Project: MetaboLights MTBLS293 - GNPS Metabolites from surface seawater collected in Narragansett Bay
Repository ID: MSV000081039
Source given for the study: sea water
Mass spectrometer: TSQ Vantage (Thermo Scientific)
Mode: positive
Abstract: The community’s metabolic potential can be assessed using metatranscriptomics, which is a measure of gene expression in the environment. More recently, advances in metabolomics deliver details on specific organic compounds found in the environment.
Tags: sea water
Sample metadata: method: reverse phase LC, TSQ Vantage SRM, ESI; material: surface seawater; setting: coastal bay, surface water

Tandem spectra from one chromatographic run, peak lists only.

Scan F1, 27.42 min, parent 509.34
m/e        Abund
---------------------
197.11     100
253.17     40
269.36     13
313.10     18
343.30     16
426.37     23
440.88     16
449.30     23
491.18     81
509.39     88

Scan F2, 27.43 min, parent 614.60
m/e        Abund
---------------------
307.29     100
308.37     15
360.89     4
436.47     2
478.85     2
542.26     2
571.44     2
596.34     8
597.20     6
614.58     22

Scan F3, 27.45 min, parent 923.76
m/e        Abund
---------------------
343.86     1
481.63     1
613.36     1
639.47     4
640.50     5
641.47     3
653.44     1
803.52     3
863.61     14
923.64     100

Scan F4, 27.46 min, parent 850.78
m/e        Abund
---------------------
508.33     11
551.53     24
577.53     100
624.22     26
636.47     12
694.30     15
768.46     15
790.54     66
818.49     20
832.57     19

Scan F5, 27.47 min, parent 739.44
m/e        Abund
---------------------
489.21     100
491.26     41
599.41     1
679.45     3
711.04     1
721.49     1

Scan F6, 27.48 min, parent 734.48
m/e        Abund
---------------------
215.23     13
305.16     61
365.31     15
478.33     20
537.41     28
555.31     100
676.42     21
699.16     16
716.52     51
734.33     27

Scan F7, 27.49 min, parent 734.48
m/e        Abund
---------------------
305.12     13
306.05     10
434.83     11
555.37     9
556.38     19
599.03     26
615.31     20
670.64     10
674.93     11
675.47     100

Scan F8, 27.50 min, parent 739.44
m/e        Abund
---------------------
489.28     100
490.23     80
491.21     42
492.31     31
658.30     3
682.22     2
694.42     2
704.24     2
722.00     4
739.40     3

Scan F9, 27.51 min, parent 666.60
m/e        Abund
---------------------
514.83     21
530.49     30
599.33     41
606.47     23
607.39     100
617.50     29
623.29     23
630.16     32
631.49     25
649.27     61

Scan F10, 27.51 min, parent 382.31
m/e        Abund
---------------------
117.11     2
131.07     2
159.04     12
173.17     10
185.11     3
223.07     2
255.04     2
300.21     100
364.24     2
382.30     20

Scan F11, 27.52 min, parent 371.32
m/e        Abund
---------------------
110.98     10
128.90     67
146.94     52
240.44     9
241.00     26
259.08     100
329.04     13
353.26     12
354.06     7
371.24     15

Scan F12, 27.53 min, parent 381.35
m/e        Abund
---------------------
161.05     60
173.17     91
203.18     84
245.17     53
255.25     75
269.14     52
271.21     75
311.29     100
363.18     78
381.34     54

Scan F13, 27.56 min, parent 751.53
m/e        Abund
---------------------
400.40     6
469.33     13
495.31     100
497.34     73
523.24     15
631.40     15
682.91     10
691.31     56
733.34     16
751.64     14

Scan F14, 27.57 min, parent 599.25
m/e        Abund
---------------------
270.99     100
311.27     16
345.04     38
373.14     13
462.81     13
555.58     13
580.39     17
581.19     68
581.87     12
599.35     19

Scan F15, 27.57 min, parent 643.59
m/e        Abund
---------------------
477.31     31
509.00     31
516.04     18
562.21     21
567.08     32
598.38     27
599.27     36
608.10     21
616.70     26
626.43     100

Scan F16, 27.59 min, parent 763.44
m/e        Abund
---------------------
489.26     100
506.41     1
515.23     26
575.33     2
591.55     2
694.82     2
703.44     9
717.41     2
745.33     3
763.29     2

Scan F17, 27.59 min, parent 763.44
m/e        Abund
---------------------
489.19     100
490.24     63
515.25     14
516.18     25
645.63     5
662.88     3
703.41     6
704.35     7
719.89     3
728.76     3

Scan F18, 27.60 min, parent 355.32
m/e        Abund
---------------------
218.96     6
274.14     4
295.22     7
296.05     10
313.23     66
314.16     100
331.17     29
332.13     27
337.26     3
355.26     8

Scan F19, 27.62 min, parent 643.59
m/e        Abund
---------------------
334.18     32
365.10     32
415.33     34
506.72     83
575.12     34
585.26     33
615.33     43
625.28     52
625.94     55
643.69     100

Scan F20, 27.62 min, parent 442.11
m/e        Abund
---------------------
263.31     7
280.17     100
282.14     10
283.20     3
315.02     5
361.37     3
397.24     2
411.46     3
423.17     10
424.10     10

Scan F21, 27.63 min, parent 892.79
m/e        Abund
---------------------
463.25     4
631.33     3
695.27     5
730.00     5
757.60     3
777.05     3
832.48     21
856.36     7
875.05     5
892.82     100

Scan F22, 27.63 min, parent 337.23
m/e        Abund
---------------------
151.15     41
203.26     27
239.12     28
254.23     82
281.34     39
287.19     27
295.15     69
319.20     75
319.92     28
337.17     100

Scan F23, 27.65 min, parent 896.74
m/e        Abund
---------------------
319.18     14
344.19     1
371.31     1
610.61     2
613.49     19
615.42     1
639.49     24
641.66     2
836.76     2
896.82     100

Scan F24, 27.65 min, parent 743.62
m/e        Abund
---------------------
319.19     29
520.11     23
531.79     27
555.85     23
563.19     47
581.25     23
675.29     43
683.35     51
697.20     29
725.45     100

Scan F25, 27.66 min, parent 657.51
m/e        Abund
---------------------
306.28     25
308.28     21
319.24     100
320.07     22
351.45     26
353.34     28
375.24     57
376.38     17
600.26     13
657.61     12

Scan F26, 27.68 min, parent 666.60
m/e        Abund
---------------------
341.07     12
530.92     12
547.10     12
583.42     12
599.34     38
607.28     100
608.23     31
637.54     12
649.34     29
649.92     27

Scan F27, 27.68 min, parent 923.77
m/e        Abund
---------------------
319.29     19
321.15     8
625.54     14
627.75     8
639.46     71
640.95     13
641.57     100
766.65     7
864.44     22
905.97     7

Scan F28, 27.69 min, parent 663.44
m/e        Abund
---------------------
291.18     68
343.16     26
381.34     19
435.18     82
550.72     31
603.34     52
606.79     20
607.36     100
645.34     41
663.50     39

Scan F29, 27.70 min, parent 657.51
m/e        Abund
---------------------
319.21     100
357.42     5
375.45     20
555.27     5
599.21     18
600.47     4
621.10     8
639.29     28
640.09     5
657.46     15

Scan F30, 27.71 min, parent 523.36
m/e        Abund
---------------------
210.97     100
266.97     79
313.31     12
363.38     8
388.12     8
407.16     10
463.34     28
504.53     14
505.23     29
523.61     49
